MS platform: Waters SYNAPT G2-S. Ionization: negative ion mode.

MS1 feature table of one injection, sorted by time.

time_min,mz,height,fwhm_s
6.49,691.185,5.7e2,4
6.49,379.012,5.6e2,14
6.49,495.225,5.5e2,10
6.49,299.058,5.0e2,11
6.49,389.218,4.8e2,12
6.49,362.163,3.9e2,11
6.49,266.141,3.5e2,8
6.49,315.181,2.3e2,6
6.51,364.997,2.2e3,11
6.51,222.113,2.1e3,4
6.51,427.198,1.6e3,6
6.51,255.159,1.1e3,5
6.51,265.109,4.1e2,5
6.51,388.180,3.6e2,12
6.51,130.966,3.5e2,31
6.51,274.111,3.0e2,5
6.51,323.148,2.8e2,6
6.51,135.044,2.3e2,17
6.52,351.055,9.4e2,7
6.52,345.149,9.1e2,5
6.52,295.155,6.8e2,5
6.52,689.287,6.0e2,6
6.52,313.162,5.7e2,7
6.52,275.006,5.5e2,6
6.52,527.042,4.5e2,12
6.52,283.190,2.6e2,11
6.54,263.005,2.2e3,9
6.54,437.181,1.1e3,5
6.54,319.049,9.9e2,10
6.54,349.200,8.9e2,3
6.54,248.128,8.5e2,4
6.54,116.035,8.4e2,3
6.54,246.052,4.6e2,8
6.54,331.166,4.0e2,5
6.54,543.045,3.4e2,15
6.54,313.166,3.1e2,19
6.54,262.014,2.1e2,19
6.54,443.187,1.7e2,7
6.56,285.041,9.0e2,9
6.56,500.228,8.4e2,8
6.56,499.176,4.1e2,9
6.56,366.000,3.4e2,11
6.56,296.617,3.4e2,9
6.56,181.123,3.4e2,16
6.56,318.138,3.0e2,6
6.56,381.193,1.9e2,9
6.58,376.143,1.4e3,5
6.58,403.235,1.2e3,7
6.58,483.224,6.2e2,6
6.58,403.196,3.6e2,9
6.58,399.201,2.4e2,8
6.58,241.051,2.4e2,15
6.58,397.186,1.4e2,9
6.59,413.218,2.2e3,5
6.59,225.149,2.0e3,4
6.59,149.061,7.3e2,11
6.59,245.012,5.6e2,18
6.59,429.212,5.5e2,10
6.59,225.056,3.9e2,13
6.59,455.192,3.5e2,12
6.59,378.075,3.2e2,15
6.62,227.129,1.5e3,5
6.62,367.140,1.2e3,4
6.62,720.995,1.1e3,6
6.62,225.112,9.1e2,7
6.62,468.952,5.6e2,10
6.62,416.990,4.8e2,10
6.62,251.128,4.0e2,11
6.62,356.153,3.9e2,7
6.62,478.961,3.6e2,6
6.62,459.224,3.6e2,9
6.62,249.111,2.2e2,13
6.62,343.142,2.0e2,10
6.64,438.972,3.6e2,11
6.66,270.171,1.7e3,6
6.66,369.122,4.8e2,5
6.66,349.027,2.5e2,7
6.67,157.123,5.8e2,4
6.67,307.031,3.6e2,9
6.67,245.176,3.5e2,3
6.67,1117.507,2.8e2,6
6.67,469.166,2.3e2,11
6.69,346.169,7.1e2,6
6.69,226.018,4.2e2,11
6.69,357.151,3.3e2,12
6.69,239.035,2.6e2,9
6.69,165.018,1.4e2,10
6.71,417.213,1.2e3,4
6.71,310.166,2.3e2,6
6.72,197.154,2.0e3,5
6.72,370.984,1.7e3,10
6.72,265.144,1.3e3,3
6.72,288.091,6.2e2,6
6.72,386.958,4.0e2,11
6.72,213.131,3.7e2,9
6.72,217.017,3.2e2,21
6.72,167.034,1.7e2,9
6.74,294.171,6.5e2,8
6.74,313.070,4.6e2,7
6.74,355.032,4.6e2,9
